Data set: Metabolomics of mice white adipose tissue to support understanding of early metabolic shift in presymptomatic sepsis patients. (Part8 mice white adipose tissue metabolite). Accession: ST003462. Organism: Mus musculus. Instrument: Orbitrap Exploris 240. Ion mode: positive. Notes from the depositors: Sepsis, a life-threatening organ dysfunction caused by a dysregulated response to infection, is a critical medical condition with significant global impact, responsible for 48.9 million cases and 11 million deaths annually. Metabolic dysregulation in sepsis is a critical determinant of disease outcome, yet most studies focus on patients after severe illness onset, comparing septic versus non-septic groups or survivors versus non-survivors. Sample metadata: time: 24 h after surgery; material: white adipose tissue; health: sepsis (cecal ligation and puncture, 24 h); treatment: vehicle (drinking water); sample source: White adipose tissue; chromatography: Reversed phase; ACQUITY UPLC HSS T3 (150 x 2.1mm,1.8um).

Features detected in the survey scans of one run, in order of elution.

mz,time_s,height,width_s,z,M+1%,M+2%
173.117,440,4.5e5,7,-,-,-
358.270,440,1.1e6,4,-,-,-
383.264,440,2.8e5,3,-,-,-
693.149,441,8.9e5,3,-,-,-
129.091,441,7.4e5,3,-,-,-
692.897,441,5.4e5,3,2,136,-
198.149,442,1.2e6,3,-,-,-
177.127,442,1.2e6,3,-,-,-
89.071,443,1.3e6,3,-,-,-
186.149,443,4.4e5,5,-,-,-
236.907,443,2.1e5,5,-,-,-
207.159,444,1.2e6,3,-,-,-
183.138,444,1.1e6,3,-,-,-
851.240,444,4.5e5,3,-,-,-
265.070,444,1.2e6,3,-,-,-
597.746,444,1.1e6,3,-,-,-
222.146,444,9.8e5,3,-,-,-
95.085,444,9.5e5,4,-,-,-
747.429,444,8.6e5,3,-,-,-
119.085,444,8.3e5,3,-,-,-
225.043,444,7.4e5,4,-,-,-
747.180,445,1.7e6,3,-,-,-
289.212,445,1.0e6,3,-,-,-
845.049,445,5.7e5,6,-,-,-
682.888,446,1.3e6,3,2,117,-
796.527,446,8.7e5,3,-,-,-
767.026,446,6.6e5,4,-,-,-
766.806,446,4.8e5,3,-,-,-
862.692,446,4.7e5,4,-,-,-
796.489,446,1.6e6,3,-,-,-
767.065,446,1.3e6,5,-,-,-
355.136,446,1.1e6,3,-,-,-
796.409,446,8.9e5,3,-,-,-
828.224,446,7.9e5,4,-,-,-
842.049,446,7.8e5,3,-,-,-
828.145,446,7.3e5,3,-,-,-
842.649,446,5.3e5,3,-,-,-
773.579,447,1.6e6,3,3,133,-
928.092,447,1.5e6,3,-,-,-
814.939,447,1.3e6,3,-,-,-
796.450,447,9.9e5,4,-,-,-
828.308,447,7.6e5,3,-,-,-
652.155,448,1.3e6,3,-,-,-
651.953,448,1.2e6,3,-,-,-
773.409,448,5.6e5,4,-,-,-
796.375,448,6.9e5,6,2,67,-
850.525,449,5.0e5,5,-,-,-
824.429,449,4.6e5,6,-,-,-
771.438,450,1.7e6,3,-,-,-
703.384,450,1.7e6,3,-,-,-
771.638,450,6.9e5,4,-,-,-
167.107,450,3.9e5,15,-,-,-
293.196,452,4.7e5,3,-,-,-
212.165,454,1.3e6,3,-,-,-
870.386,454,4.7e5,3,-,-,-
158.027,454,1.8e6,3,-,-,-
236.072,454,1.7e6,3,-,-,-
109.065,455,4.7e5,4,-,-,-
83.085,455,4.2e5,3,-,-,-
151.112,455,3.4e5,17,-,-,-
268.188,456,7.9e5,3,-,-,-
236.162,456,6.4e5,3,-,-,-
207.138,456,1.7e6,3,-,-,-
247.131,456,6.1e5,4,-,-,-
203.128,457,1.3e6,3,-,-,-
216.196,457,8.4e5,3,-,-,-
238.179,457,4.7e5,5,-,-,-
225.110,457,4.6e5,3,-,-,-
217.143,457,4.0e5,5,-,-,-
161.096,457,2.4e5,4,-,-,-
221.117,458,1.2e6,3,-,-,-
181.122,458,9.6e5,3,-,-,-
461.291,458,7.7e5,3,-,-,-
906.499,458,7.5e5,3,-,-,-
439.278,458,5.6e5,3,-,-,-
99.044,458,4.0e5,3,-,-,-
767.348,458,3.8e5,3,-,-,-
185.117,458,3.6e5,9,-,-,-
831.044,458,9.9e5,3,-,-,-
169.122,458,9.0e5,3,-,-,-
767.038,458,8.9e5,3,-,-,-
483.304,458,7.5e5,3,-,-,-
906.590,458,7.5e5,3,-,-,-
831.126,458,7.5e5,4,-,-,-
767.117,458,6.2e5,3,-,-,-
831.294,458,5.7e5,3,-,-,-
767.193,458,4.2e5,4,-,-,-
549.343,459,6.3e5,3,-,-,-
527.330,459,5.8e5,3,-,-,-
209.115,459,3.8e5,3,-,-,-
830.875,459,3.5e5,3,2,147,-
251.200,459,2.6e5,4,-,-,-
205.143,460,1.3e6,3,-,-,-
223.133,460,1.2e6,3,-,-,-
381.254,460,1.1e6,3,-,-,-
683.545,460,1.0e6,3,-,-,-
683.378,460,7.3e5,3,3,108,-
820.251,460,6.7e5,2,-,-,-
241.141,460,6.3e5,3,-,-,-
819.652,460,4.2e5,3,-,-,-
